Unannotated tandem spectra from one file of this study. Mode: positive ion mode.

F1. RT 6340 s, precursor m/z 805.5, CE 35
496.7 | 15 / 561.7 | 16 / 664.5 | 17 / 711.3 | 33 / 733.0 | 22 / 738.4 | 15 / 741.3 | 27 / 742.3 | 35 / 743.1 | 16 / 762.6 | 11 / 785.3 | 111 / 786.4 | 21 / 787.0 | 144 / 787.7 | 524 / 789.0 | 74 / 789.7 | 999 / 790.9 | 95 / 792.1 | 105 / 793.1 | 76 / 794.1 | 13 / 795.2 | 24 / 796.7 | 11

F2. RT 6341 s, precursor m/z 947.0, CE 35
616.2 | 15 / 725.4 | 12 / 822.6 | 13 / 838.0 | 13 / 856.6 | 11 / 861.0 | 36 / 863.1 | 15 / 870.7 | 19 / 882.5 | 15 / 927.0 | 26 / 929.0 | 999 / 929.9 | 27 / 931.0 | 34 / 931.7 | 48 / 933.1 | 20 / 934.7 | 21

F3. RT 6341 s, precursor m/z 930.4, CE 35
640.4 | 131 / 683.9 | 205 / 703.9 | 249 / 722.6 | 144 / 740.8 | 143 / 748.3 | 219 / 756.7 | 142 / 758.6 | 224 / 772.3 | 131 / 788.1 | 305 / 816.1 | 135 / 839.4 | 138 / 854.1 | 999 / 858.4 | 506 / 862.0 | 289 / 869.3 | 142 / 910.4 | 280 / 911.3 | 829 / 915.0 | 407 / 916.5 | 278 / 918.1 | 996 / 919.1 | 240

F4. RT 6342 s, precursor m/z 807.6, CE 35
560.9 | 16 / 589.6 | 10 / 787.3 | 11 / 789.3 | 21 / 790.0 | 316 / 791.1 | 26 / 792.5 | 999 / 793.7 | 26 / 794.5 | 32 / 795.6 | 22

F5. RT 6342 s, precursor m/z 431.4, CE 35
209.0 | 212 / 210.8 | 117 / 312.4 | 113 / 319.1 | 531 / 321.0 | 999 / 341.2 | 141 / 342.1 | 207 / 343.0 | 352 / 357.5 | 179 / 358.6 | 429 / 359.8 | 285 / 360.6 | 779 / 371.1 | 210 / 376.7 | 111 / 387.0 | 136 / 407.8 | 167 / 412.5 | 207 / 413.3 | 520 / 420.8 | 102 / 421.9 | 152 / 422.8 | 111 / 424.0 | 127

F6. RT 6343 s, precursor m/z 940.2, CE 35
638.1 | 48 / 758.4 | 97 / 759.5 | 48 / 780.5 | 45 / 789.7 | 70 / 811.1 | 45 / 821.4 | 43 / 827.4 | 46 / 857.4 | 66 / 858.8 | 48 / 874.0 | 49 / 874.8 | 45 / 879.8 | 45 / 896.8 | 72 / 920.1 | 85 / 920.9 | 45 / 922.1 | 999 / 924.4 | 440 / 926.0 | 421 / 926.8 | 297 / 927.5 | 91 / 929.3 | 105

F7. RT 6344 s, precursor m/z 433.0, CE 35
290.4 | 565 / 299.7 | 374 / 321.0 | 792 / 323.1 | 926 / 325.5 | 425 / 361.3 | 662 / 362.2 | 901 / 363.0 | 393 / 365.7 | 534 / 366.8 | 578 / 376.0 | 471 / 377.5 | 349 / 379.6 | 492 / 388.4 | 764 / 389.9 | 526 / 405.2 | 412 / 414.7 | 854 / 415.4 | 670 / 424.0 | 999 / 424.6 | 442 / 426.4 | 578 / 427.6 | 456

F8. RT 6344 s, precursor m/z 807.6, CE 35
496.4 | 12 / 589.3 | 10 / 714.8 | 16 / 741.2 | 10 / 787.6 | 33 / 790.1 | 380 / 791.8 | 67 / 792.5 | 999 / 793.8 | 55 / 794.6 | 27 / 795.3 | 14 / 796.4 | 10

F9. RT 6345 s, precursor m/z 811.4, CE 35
561.0 | 17 / 748.1 | 17 / 791.8 | 13 / 792.9 | 30 / 793.8 | 240 / 796.1 | 999 / 797.8 | 52 / 798.9 | 12 / 799.7 | 17

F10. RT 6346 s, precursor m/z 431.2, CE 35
208.7 | 114 / 211.0 | 166 / 310.3 | 123 / 311.1 | 125 / 313.2 | 123 / 318.9 | 474 / 321.0 | 937 / 342.1 | 126 / 343.1 | 394 / 349.0 | 103 / 357.1 | 170 / 358.1 | 98 / 358.8 | 241 / 359.9 | 325 / 360.8 | 785 / 381.2 | 128 / 389.6 | 238 / 407.3 | 153 / 408.0 | 202 / 413.1 | 999 / 422.0 | 185 / 425.5 | 135

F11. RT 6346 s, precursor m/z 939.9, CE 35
542.9 | 55 / 552.2 | 45 / 638.8 | 45 / 728.5 | 45 / 758.6 | 73 / 774.2 | 45 / 812.2 | 76 / 813.2 | 53 / 853.7 | 60 / 865.4 | 77 / 878.8 | 102 / 895.9 | 65 / 919.8 | 273 / 921.2 | 296 / 921.9 | 779 / 922.9 | 188 / 924.3 | 999 / 925.3 | 369 / 926.2 | 298 / 926.9 | 96 / 928.0 | 72 / 928.6 | 81

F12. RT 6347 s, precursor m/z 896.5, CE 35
379.3 | 179 / 410.5 | 251 / 684.5 | 225 / 705.5 | 324 / 745.4 | 220 / 766.6 | 241 / 770.2 | 314 / 781.2 | 524 / 783.5 | 287 / 810.6 | 282 / 812.2 | 226 / 819.4 | 624 / 823.9 | 440 / 832.2 | 254 / 833.9 | 200 / 861.8 | 177 / 875.7 | 757 / 878.6 | 999 / 879.8 | 363 / 881.1 | 563 / 882.2 | 567 / 884.3 | 779
